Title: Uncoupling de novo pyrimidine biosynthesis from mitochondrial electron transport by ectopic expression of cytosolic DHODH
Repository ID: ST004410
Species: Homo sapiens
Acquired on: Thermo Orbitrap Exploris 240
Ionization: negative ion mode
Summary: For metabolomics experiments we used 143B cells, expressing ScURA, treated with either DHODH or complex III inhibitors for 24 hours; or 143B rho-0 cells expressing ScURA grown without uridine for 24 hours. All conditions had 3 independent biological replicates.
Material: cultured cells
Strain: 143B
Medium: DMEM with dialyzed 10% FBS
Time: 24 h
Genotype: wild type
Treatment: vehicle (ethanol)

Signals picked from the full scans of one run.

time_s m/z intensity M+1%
406 197.808 1.8e7 3
406 195.811 1.4e7 -
406 162.839 1.3e7 6
406 160.842 1.2e7 -
406 134.895 6.9e6 -
406 96.970 2.3e7 -
406 112.986 9.2e6 2
407 60.993 1.0e8 -
410 60.993 9.5e7 -
410 112.986 9.2e6 -
411 70.946 2.7e6 -
412 60.993 9.0e7 -
415 61.988 4.3e6 -
415 72.943 2.7e6 -
415 217.030 2.5e6 -
417 112.986 9.4e6 -
419 215.033 1.5e7 6
419 70.946 3.6e6 -
420 60.993 6.4e7 -
420 96.970 2.6e7 -
421 60.993 7.1e7 -
425 96.970 2.6e7 -
425 217.030 1.1e7 -
425 61.988 6.1e6 -
427 60.993 4.1e7 -
429 215.033 3.7e7 -
429 217.030 1.3e7 -
429 308.099 6.6e6 13
429 72.943 4.3e6 -
433 197.808 3.4e6 -
433 162.839 3.0e6 -
433 160.842 2.7e6 -
433 195.811 2.6e6 -
434 112.986 1.1e7 -
434 70.946 6.0e6 -
434 215.033 1.0e8 17
434 61.988 9.0e6 -
434 72.943 5.7e6 -
435 60.993 4.2e7 -
435 96.970 3.6e7 2
436 215.033 2.6e8 7
436 118.051 4.5e7 4
436 292.072 1.7e7 11
436 112.986 1.1e7 -
436 242.080 9.7e6 7
436 117.019 4.2e6 7
436 134.895 3.6e6 -
436 74.025 2.8e6 -
437 60.993 1.3e8 -
437 96.970 4.5e7 1
437 216.036 1.6e7 2
438 62.997 2.7e6 -
439 298.114 3.1e6 13
440 60.993 3.1e8 -
440 255.233 6.3e7 17
440 283.264 2.3e7 20
440 61.988 5.8e6 -
440 195.051 4.2e6 11
440 318.096 3.1e6 16
440 117.019 2.4e6 -
441 60.993 3.5e8 -
441 118.051 9.2e6 -
444 195.051 7.4e6 6
445 60.993 3.7e8 0
445 124.007 4.7e6 -
446 88.040 4.9e6 3
446 89.024 2.5e6 -
447 60.993 3.8e8 -
448 60.993 3.9e8 -
448 325.125 1.1e7 13
448 664.118 2.7e6 27
449 112.986 3.8e6 -
450 98.967 5.1e6 -
450 94.981 2.5e6 -
451 60.993 4.0e8 0
452 188.056 8.2e6 -
453 306.076 7.4e7 -
453 61.997 6.5e6 -
453 94.981 6.3e6 -
454 308.072 3.4e6 -
454 313.113 2.5e6 -
455 145.062 1.2e8 6
457 60.993 4.0e8 2
457 145.062 1.2e8 5
457 61.988 3.8e6 -
457 291.131 2.5e6 9
458 127.051 3.0e6 -
459 60.993 4.1e8 2
460 662.102 5.8e6 -
460 128.035 2.5e6 -
461 94.981 1.3e7 -
461 307.080 8.1e6 -
462 128.035 2.6e6 -
463 96.970 9.5e6 1
463 174.041 2.5e6 -
464 60.993 4.1e8 -
464 147.049 2.6e6 -
466 60.993 4.1e8 -
468 60.993 4.0e8 -
469 60.993 4.2e8 -
469 94.981 4.6e6 -
469 244.059 3.5e6 -
470 60.993 4.1e8 -
470 96.970 9.9e6 -
470 98.967 2.5e6 -
471 188.056 1.2e7 7
472 214.049 4.5e6 -
474 60.993 4.1e8 -
474 112.986 2.8e6 -
475 60.993 4.1e8 -
475 146.046 6.8e7 -
475 214.049 6.8e6 8
476 174.041 2.8e7 -
476 182.059 3.6e6 -
477 60.993 4.0e8 1
477 146.046 8.5e7 -
477 104.035 2.5e6 -
479 244.059 7.4e6 -
479 128.035 2.9e6 -
480 182.059 7.0e6 -
480 329.112 3.2e6 11
482 146.046 7.2e7 7
482 96.970 1.4e7 -
482 244.059 8.6e6 7
482 74.025 3.7e6 -
482 175.044 2.9e6 5
483 60.993 4.1e8 -
483 182.059 7.1e6 6
484 104.035 4.4e6 6
486 60.993 4.0e8 -
486 174.041 5.2e7 7
487 132.030 3.7e6 -
489 60.993 4.3e8 2
492 60.993 4.2e8 -
495 60.993 4.3e8 2
499 132.030 3.7e6 -
500 112.986 2.5e6 -
501 60.993 4.3e8 -
501 62.997 5.2e6 -
501 132.030 4.7e6 5
503 60.993 4.3e8 2
503 67.342 7.2e6 -
507 60.993 4.2e8 -
510 606.074 2.0e8 20
510 302.534 1.7e7 20
510 67.342 1.0e7 -
511 62.997 5.7e6 -
512 60.993 4.3e8 -
514 78.959 4.7e6 -
514 176.936 4.0e6 -
514 60.993 4.1e8 2
514 96.970 6.5e7 -
515 60.993 4.2e8 2
515 402.994 5.0e6 11
515 426.022 2.5e6 12
517 78.959 1.3e7 -
518 194.946 6.4e7 -
518 176.936 4.7e7 -
519 60.993 4.1e8 -
519 96.970 1.0e8 -
519 62.997 5.2e6 -
521 96.970 1.3e8 -
523 96.970 2.0e8 -
524 78.959 3.7e7 -
525 158.925 5.1e6 -
525 414.845 3.3e6 -
526 60.993 3.9e8 -
526 512.823 4.2e6 -
528 60.993 3.8e8 -
528 78.959 4.6e7 -
528 62.997 4.7e6 -
529 96.970 3.2e8 -
530 98.974 3.5e6 -
531 60.993 3.5e8 -
531 78.959 6.1e7 -
531 174.957 3.0e6 -
532 132.946 5.1e6 -
532 194.942 2.6e6 -
534 194.946 3.6e8 0
534 176.936 2.3e8 0
534 292.923 9.7e7 -
534 390.900 2.4e7 -
534 488.877 9.1e6 -
534 98.974 3.7e6 -
535 96.970 3.9e8 -
535 158.925 7.7e6 -
535 586.854 5.2e6 -
535 684.831 3.1e6 -
535 294.928 3.0e6 -
536 78.959 5.9e7 -
536 132.946 7.1e6 -
536 60.994 5.8e6 -
537 128.035 2.8e6 -
538 60.993 3.5e8 -
539 112.986 3.4e6 -
540 133.014 1.5e7 5
541 60.993 3.7e8 -
542 60.993 3.7e8 -
545 60.993 3.8e8 1
545 60.993 3.9e8 1
